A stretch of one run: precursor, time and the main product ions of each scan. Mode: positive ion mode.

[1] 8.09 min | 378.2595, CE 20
**> 50 %** 118.086; 144.102; 261.180
**15–50 %** 235.164
**4–15 %** 145.105; 262.184

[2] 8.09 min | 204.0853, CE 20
**> 50 %** 84.044
**15–50 %** 76.039; 144.101; 187.070
**4–15 %** 85.047; 145.105

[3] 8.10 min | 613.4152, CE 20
**> 50 %** 496.341
**15–50 %** 497.341; 613.422
**4–15 %** 104.107; 118.085

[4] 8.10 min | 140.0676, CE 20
**> 50 %** 98.097

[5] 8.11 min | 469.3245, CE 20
**> 50 %** 118.086; 235.164
**15–50 %** 352.243
**4–15 %** 236.167

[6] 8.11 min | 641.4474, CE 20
**> 50 %** 524.374
**15–50 %** 522.357; 525.373; 641.451

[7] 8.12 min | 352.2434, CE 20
**> 50 %** 118.086
**15–50 %** 235.164
**4–15 %** 119.089
**≤ 4 %** 84.044; 132.102; 187.070; 236.168

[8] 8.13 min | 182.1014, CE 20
**> 50 %** 69.033

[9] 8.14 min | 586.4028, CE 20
**> 50 %** 235.164
**15–50 %** 118.086; 352.244; 469.321
**4–15 %** 236.166; 353.246

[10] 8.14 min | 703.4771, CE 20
**> 50 %** 184.072
**15–50 %** 352.244
**4–15 %** 185.077; 235.165; 469.322; 586.401; 701.558

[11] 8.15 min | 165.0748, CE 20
**> 50 %** 120.080

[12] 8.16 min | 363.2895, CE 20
**> 50 %** 118.086

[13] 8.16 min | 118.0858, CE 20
**> 50 %** 118.086

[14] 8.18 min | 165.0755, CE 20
**> 50 %** 120.080

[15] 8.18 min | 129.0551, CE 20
**> 50 %** 84.081

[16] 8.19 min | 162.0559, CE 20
**> 50 %** 73.010

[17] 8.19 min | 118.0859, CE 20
**> 50 %** 118.086

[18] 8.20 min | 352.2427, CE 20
**> 50 %** 118.086
**15–50 %** 235.165
**4–15 %** 119.089; 236.168
**≤ 4 %** 132.101; 187.071

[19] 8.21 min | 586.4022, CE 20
**> 50 %** 235.164; 352.244
**15–50 %** 236.166; 469.324

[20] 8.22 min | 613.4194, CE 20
**> 50 %** 496.342
**15–50 %** 497.344; 613.417
**4–15 %** 184.072

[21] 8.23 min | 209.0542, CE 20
**> 50 %** 125.036

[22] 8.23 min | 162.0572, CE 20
**> 50 %** 73.011
**15–50 %** 145.031

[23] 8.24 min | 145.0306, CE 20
**> 50 %** 98.096
**15–50 %** 70.065; 84.080
**4–15 %** 99.100; 102.055

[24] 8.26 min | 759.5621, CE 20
**> 50 %** 184.073

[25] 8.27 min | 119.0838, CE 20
**> 50 %** 72.081

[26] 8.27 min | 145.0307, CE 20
**> 50 %** 98.096
**15–50 %** 70.065; 84.081
**4–15 %** 73.010; 99.100

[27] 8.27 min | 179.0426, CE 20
**> 50 %** 69.033; 119.089

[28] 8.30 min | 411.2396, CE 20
**> 50 %** 313.274; 393.240

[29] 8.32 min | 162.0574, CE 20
**> 50 %** 73.010; 145.031
**15–50 %** 99.026

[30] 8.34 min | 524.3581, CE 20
**> 50 %** 104.107; 184.072
**15–50 %** 522.357
**4–15 %** 86.096; 105.111; 185.076; 506.360
**≤ 4 %** 258.109; 341.304

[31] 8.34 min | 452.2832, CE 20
**> 50 %** 155.009; 337.272; 339.288; 417.241; 419.254
**15–50 %** 98.985; 173.020; 263.237; 265.252; 338.275

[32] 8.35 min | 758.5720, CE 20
**> 50 %** 184.072; 758.571

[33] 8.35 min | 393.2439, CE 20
**> 50 %** 155.010

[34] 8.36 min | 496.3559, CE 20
**> 50 %** 104.107; 184.072
**4–15 %** 86.097; 105.111; 185.076; 478.330
**≤ 4 %** 124.999; 258.111; 313.271; 479.336

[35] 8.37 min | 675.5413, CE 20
**> 50 %** 184.072
**15–50 %** 675.547

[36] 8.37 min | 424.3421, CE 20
**> 50 %** 313.274; 393.241
**15–50 %** 85.028; 155.010; 311.258; 391.230; 424.340

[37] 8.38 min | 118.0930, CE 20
**> 50 %** 72.081

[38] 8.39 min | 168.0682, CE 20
**> 50 %** 120.080

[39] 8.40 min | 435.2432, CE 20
**> 50 %** 155.009

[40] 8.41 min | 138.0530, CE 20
**> 50 %** 138.055
**15–50 %** 93.058

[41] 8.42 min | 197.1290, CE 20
**> 50 %** 85.029; 97.029; 134.096; 145.049

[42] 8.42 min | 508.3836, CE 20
**> 50 %** 104.107
**15–50 %** 184.073

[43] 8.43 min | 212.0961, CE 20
**> 50 %** 212.095

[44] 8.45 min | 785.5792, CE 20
**> 50 %** 184.072
**4–15 %** 782.565; 783.568

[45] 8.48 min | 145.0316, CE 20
**> 50 %** 84.080; 86.060; 98.097

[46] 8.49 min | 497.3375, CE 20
**> 50 %** 104.107; 184.072; 497.343
**4–15 %** 86.096; 105.110; 185.075; 478.329
**≤ 4 %** 258.108; 313.274; 479.331

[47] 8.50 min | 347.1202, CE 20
**> 50 %** 347.122

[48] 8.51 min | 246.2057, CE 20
**> 50 %** 246.203

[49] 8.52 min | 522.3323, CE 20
**> 50 %** 104.107; 184.073
**4–15 %** 506.361; 520.339
**≤ 4 %** 86.096; 185.078; 258.111

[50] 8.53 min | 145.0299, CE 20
**> 50 %** 84.081; 98.097

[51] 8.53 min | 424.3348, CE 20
**> 50 %** 85.028; 155.010; 313.273; 393.238

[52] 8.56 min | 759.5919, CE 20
**> 50 %** 184.072
**4–15 %** 185.075

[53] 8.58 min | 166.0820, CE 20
**> 50 %** 120.082

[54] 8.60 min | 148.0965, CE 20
**> 50 %** 86.061; 148.095

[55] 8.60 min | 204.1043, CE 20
**> 50 %** 186.092; 204.103

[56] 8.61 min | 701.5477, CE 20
**> 50 %** 184.072
**4–15 %** 185.076

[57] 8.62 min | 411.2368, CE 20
**> 50 %** 155.010

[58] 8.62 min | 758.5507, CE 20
**> 50 %** 184.072

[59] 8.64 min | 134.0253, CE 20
**> 50 %** 88.022

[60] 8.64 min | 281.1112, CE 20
**> 50 %** 120.080

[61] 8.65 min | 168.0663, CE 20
**> 50 %** 69.034; 99.045; 117.053; 120.080

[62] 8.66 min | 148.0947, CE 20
**> 50 %** 82.065; 100.076; 102.054; 102.091; 148.097

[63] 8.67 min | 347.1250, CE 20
**> 50 %** 347.125

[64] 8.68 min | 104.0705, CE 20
**> 50 %** 104.072

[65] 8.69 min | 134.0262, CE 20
**> 50 %** 88.022

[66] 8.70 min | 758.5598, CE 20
**> 50 %** 184.072; 758.567

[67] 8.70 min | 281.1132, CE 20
**> 50 %** 120.081

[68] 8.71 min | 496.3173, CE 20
**> 50 %** 104.107; 184.072
**4–15 %** 86.097; 105.110; 185.075; 478.327
**≤ 4 %** 258.110; 313.271; 479.336

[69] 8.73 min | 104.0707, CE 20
**> 50 %** 104.070

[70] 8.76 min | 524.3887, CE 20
**> 50 %** 104.107; 184.073
**15–50 %** 522.355
**4–15 %** 105.111; 185.075; 506.362
**≤ 4 %** 86.096

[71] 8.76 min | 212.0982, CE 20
**> 50 %** 90.091; 123.010
**15–50 %** 72.081

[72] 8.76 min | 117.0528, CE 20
**> 50 %** 103.054

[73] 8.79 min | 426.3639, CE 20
**> 50 %** 85.028; 155.009; 313.273; 393.239
**15–50 %** 314.277; 394.243; 424.342
**4–15 %** 173.019

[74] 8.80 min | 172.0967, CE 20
**> 50 %** 69.034

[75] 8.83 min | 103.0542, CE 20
**> 50 %** 103.054
**15–50 %** 77.039

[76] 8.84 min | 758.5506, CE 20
**> 50 %** 184.072
**4–15 %** 185.075

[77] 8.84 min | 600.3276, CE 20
**> 50 %** 166.085
**15–50 %** 120.080
**4–15 %** 167.087

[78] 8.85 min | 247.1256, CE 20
**> 50 %** 246.206

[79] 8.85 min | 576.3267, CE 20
**> 50 %** 166.085
**15–50 %** 120.080
**4–15 %** 167.088

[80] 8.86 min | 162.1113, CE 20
**> 50 %** 120.081
**15–50 %** 103.054
**4–15 %** 93.070; 114.128; 162.112
**≤ 4 %** 91.054

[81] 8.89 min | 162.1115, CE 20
**> 50 %** 120.080
**15–50 %** 103.054
**4–15 %** 93.070; 162.112
**≤ 4 %** 79.053; 91.054; 107.049; 114.127; 131.050

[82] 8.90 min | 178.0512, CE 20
**> 50 %** 88.039

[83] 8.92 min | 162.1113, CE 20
**> 50 %** 120.081
**15–50 %** 103.054; 162.111
**4–15 %** 93.069
**≤ 4 %** 79.054; 91.054; 102.091; 105.045; 107.049; 131.048

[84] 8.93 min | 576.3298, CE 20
**> 50 %** 166.086
**15–50 %** 120.080
**4–15 %** 167.088; 576.325

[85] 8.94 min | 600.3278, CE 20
**> 50 %** 166.085
**15–50 %** 120.080
**4–15 %** 167.089; 600.331

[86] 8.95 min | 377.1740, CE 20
**> 50 %** 212.094
**4–15 %** 213.096
**≤ 4 %** 120.080; 166.085; 214.092

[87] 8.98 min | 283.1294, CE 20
**> 50 %** 116.070
**15–50 %** 70.065
**4–15 %** 117.074
**≤ 4 %** 71.068; 120.080; 168.069

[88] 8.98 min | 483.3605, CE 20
**> 50 %** 104.107
**15–50 %** 116.070; 483.367
**4–15 %** 184.073

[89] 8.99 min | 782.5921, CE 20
**> 50 %** 184.072

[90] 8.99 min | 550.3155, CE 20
**> 50 %** 116.070
**4–15 %** 117.074
**≤ 4 %** 70.065; 166.084; 550.316

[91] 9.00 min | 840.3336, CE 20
**> 50 %** 116.071; 454.157

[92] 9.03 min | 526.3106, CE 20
**> 50 %** 116.071; 524.372
**15–50 %** 104.107; 184.073
**4–15 %** 506.360
**≤ 4 %** 105.110; 117.075; 185.076; 341.304

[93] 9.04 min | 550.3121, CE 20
**> 50 %** 116.070
**4–15 %** 117.074
**≤ 4 %** 70.065

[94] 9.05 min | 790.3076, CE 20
**> 50 %** 184.072; 292.102; 787.603; 788.610; 790.310
**15–50 %** 222.096; 384.150; 454.160; 675.236

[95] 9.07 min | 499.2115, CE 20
**> 50 %** 104.107; 184.073; 496.340; 497.342
**15–50 %** 116.071; 384.151
**4–15 %** 105.111; 185.076; 204.085; 222.096

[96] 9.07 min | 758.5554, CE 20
**> 50 %** 184.072
**4–15 %** 116.070; 185.075; 756.547

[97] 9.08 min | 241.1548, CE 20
**> 50 %** 241.152

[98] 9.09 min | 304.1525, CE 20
**> 50 %** 116.070

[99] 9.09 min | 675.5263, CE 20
**> 50 %** 184.072
**4–15 %** 116.071

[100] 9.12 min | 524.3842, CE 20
**> 50 %** 104.107; 116.070; 184.072
**15–50 %** 522.356
**4–15 %** 105.110; 185.075; 506.364

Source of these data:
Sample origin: Homo sapiens
MS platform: Bruker Impact II QqTOF
Method: HILIC; SeQuant ZIC-pHILIC Column; Bruker Impact II QqTOF
Clinical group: decompensated NAFLD-related cirrhosis
Material: serum
Sample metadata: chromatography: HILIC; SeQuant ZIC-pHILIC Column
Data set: Cirrhosis-related metabolomics study
Repository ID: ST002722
